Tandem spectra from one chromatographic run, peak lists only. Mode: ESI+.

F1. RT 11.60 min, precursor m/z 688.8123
686.8049	836
687.1397	999

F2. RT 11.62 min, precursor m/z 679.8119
117.0920	398
175.1341	249
313.2019	205
331.2135	186
337.1071	549
342.2210	176
351.2288	328
365.1381	985
366.1410	200
371.2454	211
380.2480	728
380.7504	266
389.2536	705
390.2575	189
409.2684	999
409.7724	360
438.2908	970
438.7914	484
447.2971	502
467.3119	811
467.8137	468
496.3315	812
496.8338	289
505.3356	373
525.3522	477
525.8566	298
554.3752	309
583.3977	196

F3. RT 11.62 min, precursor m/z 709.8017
365.1375	94
366.1430	34
686.8044	888
687.1390	999
687.4736	686
687.8080	354
688.1416	122
688.4738	38
706.1501	87
706.4854	91
706.8195	52
707.1567	40

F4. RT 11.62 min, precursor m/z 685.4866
380.2501	445
380.7502	416
389.2519	599
409.2682	643
438.2925	729
438.7961	436
447.2990	999
467.3122	990
467.8134	432
496.3323	508
505.3382	681
525.3522	374
563.3757	493
621.4235	541
679.4625	661
682.1642	403

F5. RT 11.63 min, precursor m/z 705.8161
365.1379	111
366.1434	37
686.8051	999
687.1392	898
687.4732	573
687.8077	247
688.1409	68
705.8149	375

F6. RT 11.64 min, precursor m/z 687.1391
686.8047	839
687.1394	999
687.4738	633

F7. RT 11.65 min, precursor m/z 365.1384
90.9778	112
158.9651	95
226.9522	38
243.0999	92
365.1387	999

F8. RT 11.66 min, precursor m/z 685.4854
331.2124	433
380.2487	434
389.2514	469
409.2751	423
438.2891	765
447.2973	576
467.3127	999
467.8094	585
496.3348	798
505.3366	443
563.3784	462
621.4217	644
679.4628	747
682.4792	415

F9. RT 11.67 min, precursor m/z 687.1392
686.8046	871
687.1392	999
687.4736	644

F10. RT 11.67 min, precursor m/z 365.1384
90.9775	159
105.0343	38
129.9855	57
158.9667	98
226.9484	40
243.1037	70
365.1382	999

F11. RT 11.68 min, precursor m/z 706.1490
365.1395	133
366.1398	26
686.8045	958
687.1389	999
687.4731	561
687.8073	260
688.1428	101
688.4766	21
706.1494	761

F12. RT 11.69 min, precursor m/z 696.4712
90.9771	13
115.0748	20
158.9666	25
226.9549	18
329.1949	17
370.2344	11
387.2312	13
408.2626	15
409.2599	17
437.7829	16
447.2930	18
466.2980	20
466.8050	13
467.3092	13
467.8067	16
495.3356	15
524.3329	12
524.8385	11
554.3641	11
611.4171	14
641.9375	11
680.8049	54
680.9689	13
681.1335	53
681.4722	30
692.8141	17
693.1483	15
696.4695	999

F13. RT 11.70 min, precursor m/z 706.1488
365.1389	115
686.8044	872
687.1378	973
687.4717	613
687.8096	217
688.1418	59
688.4754	24
706.1497	999

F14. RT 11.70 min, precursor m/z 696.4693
115.0755	11
117.0894	9
158.9644	19
173.1193	12
186.1220	13
200.9531	12
226.9501	29
350.2186	22
351.7275	9
387.2390	11
408.2616	20
437.2863	14
438.2880	23
445.2800	11
466.8067	12
495.3324	11
524.3472	11
554.3698	17
612.4186	14
669.4470	12
680.8022	42
681.1332	56
681.4702	43
690.9829	10
692.7833	10
693.4575	12
693.4905	14
696.4706	999

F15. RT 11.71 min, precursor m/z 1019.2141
226.9515	23
686.7985	36
687.1339	39
687.4730	34
687.8107	30
783.5303	22
783.8716	19
1019.2132	999

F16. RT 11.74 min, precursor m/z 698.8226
226.9539	22
437.2851	34
466.3012	25
467.3102	30
496.3308	24
525.8562	20
680.8035	42
681.1347	58
681.4677	26
681.8099	21
696.1353	647
696.4703	999
696.8042	613
697.1402	289

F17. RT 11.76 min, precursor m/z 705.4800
158.9645	14
226.9532	14
365.1390	105
366.1425	22
686.8036	417
687.1389	448
687.4730	247
687.8045	91
688.1364	45
705.4791	999

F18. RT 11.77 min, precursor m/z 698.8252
158.9653	28
226.9502	36
380.2459	32
409.2685	50
438.2885	48
447.2948	32
467.3121	24
467.8111	23
495.8260	20
496.3318	28
680.8028	27
681.1322	56
681.4685	23
696.0632	23
696.1371	637
696.4708	999
696.8036	604
697.1401	274

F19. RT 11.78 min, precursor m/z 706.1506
226.9526	8
337.1077	7
365.1392	54
366.1423	12
686.8038	153
687.1381	153
687.4756	96
687.8036	40
688.1429	14
706.1506	999

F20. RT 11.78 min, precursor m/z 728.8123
158.9685	61
226.9508	108
265.9609	45
287.1450	32
337.1045	53
685.4319	94
686.4424	58
686.8051	354
687.1371	249
687.4769	192
687.8093	117
688.1404	49
696.1342	29
700.8223	34
705.4781	268
705.8155	272
706.1522	939
706.4843	999
706.7228	27
706.8204	673
707.1547	330
707.4847	145
707.8260	32
711.1470	47
725.1605	26
725.4928	52
725.8337	43

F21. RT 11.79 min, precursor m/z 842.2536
132.9895	23
200.9540	20
216.9241	18
226.9550	49
686.8019	87
687.1342	130
687.4693	57
687.8110	32
705.8226	30
706.1454	68
706.4863	58
706.8174	51
783.5385	152
783.8763	167
784.2063	81
784.5430	31
822.2390	40
822.5717	40
822.9253	25
823.2211	21
840.5248	22
842.2508	999

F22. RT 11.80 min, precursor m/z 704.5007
158.9637	43
226.9533	160
313.2015	34
365.1377	416
366.1413	35
380.2385	38
467.3124	43
505.3369	50
686.8052	999
687.1418	740
687.4692	442
687.8065	142

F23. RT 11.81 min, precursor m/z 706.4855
365.1375	36
366.1429	6
686.8033	77
687.1392	83
687.4747	38
687.8101	22
688.1459	8
706.4853	999

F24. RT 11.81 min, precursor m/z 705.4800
99.0817	12
158.9652	11
226.9548	16
265.9626	11
365.1381	125
366.1444	33
438.2906	11
447.2996	11
467.3082	9
554.3754	9
621.4247	10
679.4669	9
686.8033	250
687.1381	296
687.4709	198
687.8069	71
688.1437	19
705.4788	999

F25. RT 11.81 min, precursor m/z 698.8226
175.1340	33
186.1271	37
226.9532	71
351.2275	35
371.2411	36
379.2411	59
380.2473	78
389.2537	62
409.2655	123
409.7709	61
438.2888	88
438.7917	37
447.2953	37
467.3105	98
467.8151	32
496.3282	78
496.8344	37
503.3204	32
505.3363	61
525.3499	58
554.3769	40
680.8032	58
681.1357	57
681.8038	34
696.1349	719
696.4691	999
696.8038	608
697.1332	268

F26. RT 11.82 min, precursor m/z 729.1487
226.9505	35
265.9619	29
337.1082	21
685.4418	50
686.4337	24
686.7999	100
687.1428	94
687.4697	61
687.8125	20
700.4817	20
705.4821	107
705.8109	160
706.1512	948
706.4849	999
706.8212	620
707.1535	261
707.4890	94
707.8129	56
725.8309	39

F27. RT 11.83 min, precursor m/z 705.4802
226.9505	26
365.1398	160
366.1398	41
467.8180	14
496.3373	17
525.3486	19
525.8529	17
561.3705	18
679.4552	20
686.8043	252
687.1363	265
687.4714	128
687.8047	65
688.1437	17
700.9122	16
705.4795	999

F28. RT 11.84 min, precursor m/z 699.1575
117.0920	97
186.1242	70
226.9536	73
313.2000	75
342.2189	70
380.2490	90
380.7503	117
389.2513	142
408.2588	89
409.2674	220
409.7683	75
437.2818	73
438.2922	303
438.7896	92
447.2983	137
467.3091	278
467.8146	130
496.3319	171
496.8285	98
525.3499	141
525.8541	110
554.3759	83
681.1392	71
696.1357	999
696.4698	979
696.8045	815
697.1353	348
697.4689	119

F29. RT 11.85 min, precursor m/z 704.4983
158.9656	120
226.9536	343
365.1398	999
366.1441	176
380.2466	161
438.2871	195
447.2980	130
467.3123	114
496.3332	189
505.3377	118
525.3522	161
563.3773	121
621.4171	139
679.4530	115
686.8039	865
687.1367	980
687.4666	268
687.8026	197
691.4772	119
701.5769	123
704.4940	121

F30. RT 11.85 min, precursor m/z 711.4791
158.9672	39
216.9226	28
226.9573	32
240.9666	25
337.1085	72
338.1098	30
365.1395	85
366.1410	113
367.1407	65
661.7872	25
680.7964	38
681.4684	61
686.8042	933
687.0444	24
687.1391	999
687.4708	781
687.8049	261
688.1389	85
706.8156	36
707.1525	48
707.4861	228
707.8226	498
707.9919	25
708.1578	225
708.4926	109
708.8362	28
709.1649	77
711.4792	692

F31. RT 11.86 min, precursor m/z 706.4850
365.1374	14
686.8031	15
687.1379	16
687.4731	7
706.4845	999

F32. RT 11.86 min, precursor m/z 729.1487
685.4368	24
686.8057	21
687.1357	30
705.4784	51
705.8165	47
706.1499	927
706.4841	999
706.8176	593
707.1541	316
707.4893	122
707.8251	21
725.8260	21
726.1653	28

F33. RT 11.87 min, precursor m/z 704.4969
158.9635	146
226.9530	273
365.1378	999
389.2553	173
438.2875	286
467.8130	163
496.3313	211
505.3393	199
525.3492	208
563.3773	135
621.4177	128
679.4672	143
686.8046	630
687.1348	492
687.4737	228
701.2120	148

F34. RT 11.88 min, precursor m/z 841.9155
129.9908	17
158.9635	21
200.9503	26
226.9517	52
265.9617	11
687.1360	21
687.4700	12
705.8156	13
706.1523	107
706.4830	94
706.7160	12
706.8162	69
707.1459	42
707.4962	13
783.5418	57
783.8753	74
784.2107	79
784.5451	46
784.8777	15
822.2299	17
841.9162	999

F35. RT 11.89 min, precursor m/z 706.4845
365.1374	9
686.8004	9
687.1364	7
706.4846	999

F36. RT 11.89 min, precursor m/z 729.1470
685.4422	22
705.4788	23
705.8154	42
706.1502	874
706.4849	999
706.8180	692
707.1539	260
707.4858	120
707.8220	35
725.4969	53
725.8283	38

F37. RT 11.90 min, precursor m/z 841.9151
90.9760	11
157.1014	11
158.9664	14
197.9758	10
216.9221	12
226.9540	58
265.9639	14
496.8334	12
687.1414	12
687.4664	18
706.1465	80
706.4839	104
706.8124	43
707.1537	19
783.5346	37
783.8693	55
784.2083	44
784.5523	13
784.8647	12
822.5686	13
841.9153	999

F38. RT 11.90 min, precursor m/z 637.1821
129.9893	104
140.0680	81
158.9653	215
226.9512	394
325.2033	99
337.1026	221
338.1021	118
362.9223	88
365.1368	72
525.3495	100
634.1583	203
635.1576	208
637.1871	999

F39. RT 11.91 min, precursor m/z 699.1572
117.0914	467
186.1241	262
313.2010	266
331.2120	223
351.2250	351
380.2479	537
380.7495	269
389.2529	570
409.2682	999
409.7714	426
438.2924	927
438.7887	535
447.2932	461
467.3094	978
467.8117	374
496.3295	719
496.8349	414
505.3351	344
525.3519	732
525.8497	391
554.3731	320
554.8738	271
563.3807	220
583.3906	332
612.4164	263
679.4639	305
696.1342	393
696.4666	417

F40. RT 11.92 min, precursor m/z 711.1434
337.1040	27
365.1344	50
366.1449	53
686.8043	118
687.1384	92
687.4719	87
687.8071	21
706.4802	43
706.8220	167
707.1512	246
707.4861	999
707.8193	671
708.1575	248
708.4923	68
709.1542	28
711.1440	430

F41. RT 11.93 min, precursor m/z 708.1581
706.1497	822
706.4845	999

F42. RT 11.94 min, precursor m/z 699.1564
117.0912	384
175.1332	234
186.1236	233
313.2000	196
342.2201	195
351.2247	551
351.7290	186
380.2469	529
380.7483	308
389.2523	546
409.2675	951
409.7687	363
410.2701	193
438.2898	934
438.7899	486
447.2948	615
467.3079	999
467.8115	492
468.3129	217
496.3307	825
496.8281	391
505.3351	260
525.3507	713
525.8563	303
554.3706	435
554.8766	292
583.3901	294
679.4603	239

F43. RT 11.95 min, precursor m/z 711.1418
365.1407	26
366.1392	29
686.7998	60
687.1372	69
706.4848	45
706.8195	116
707.1525	218
707.4875	999
707.8204	593
708.1568	211
708.4882	62
711.1437	257

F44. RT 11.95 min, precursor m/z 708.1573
706.1493	800
706.4840	999

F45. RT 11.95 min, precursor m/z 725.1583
706.1487	895
706.4841	999
706.8198	573
707.1517	271
707.4827	103
707.8176	34
725.1599	310

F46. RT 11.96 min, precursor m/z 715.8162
226.9508	74
371.2430	27
563.3796	27
700.1425	49
700.4881	72
700.8163	109
712.0898	27
712.1483	101
712.4756	87
712.7997	41
713.5015	33
713.8354	27
715.8157	999

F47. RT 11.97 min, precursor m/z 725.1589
706.1492	848
706.4828	999
706.8173	639
707.1506	187
707.4828	54
707.8229	29
725.1578	366

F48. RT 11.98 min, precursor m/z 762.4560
184.0705	21
706.1498	792
706.4841	999
706.8189	693
707.1526	406
707.4862	115
707.8210	52
708.1476	30

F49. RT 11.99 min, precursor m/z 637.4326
90.9757	123
129.9883	128
158.9649	268
226.9502	153
265.9657	105
325.1996	127
337.0992	192
634.1548	123
635.1432	163
637.4331	999

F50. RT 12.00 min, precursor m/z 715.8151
90.9775	25
129.9895	17
197.9770	19
216.9184	28
218.9200	26
226.9498	31
429.2960	18
437.2784	20
466.2982	21
505.3326	19
524.3289	19
540.3427	17
583.3870	19
584.4013	18
681.1333	18
686.8402	18
691.4734	20
700.1462	69
700.4828	41
700.8156	33
701.1453	22
701.4907	18
712.1336	26
712.4854	28
712.8123	26
713.4690	21
713.8339	23
715.8149	999

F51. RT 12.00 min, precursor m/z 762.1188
158.9672	23
184.0763	23
706.1486	764
706.4830	999
706.8184	712
707.1508	333
707.4850	122
707.8212	25

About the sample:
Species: Homo sapiens
Acquired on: maXis
Clinical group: pregnant
Method: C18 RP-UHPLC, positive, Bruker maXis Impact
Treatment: after probiotic supplement
Material: rectal swab
Data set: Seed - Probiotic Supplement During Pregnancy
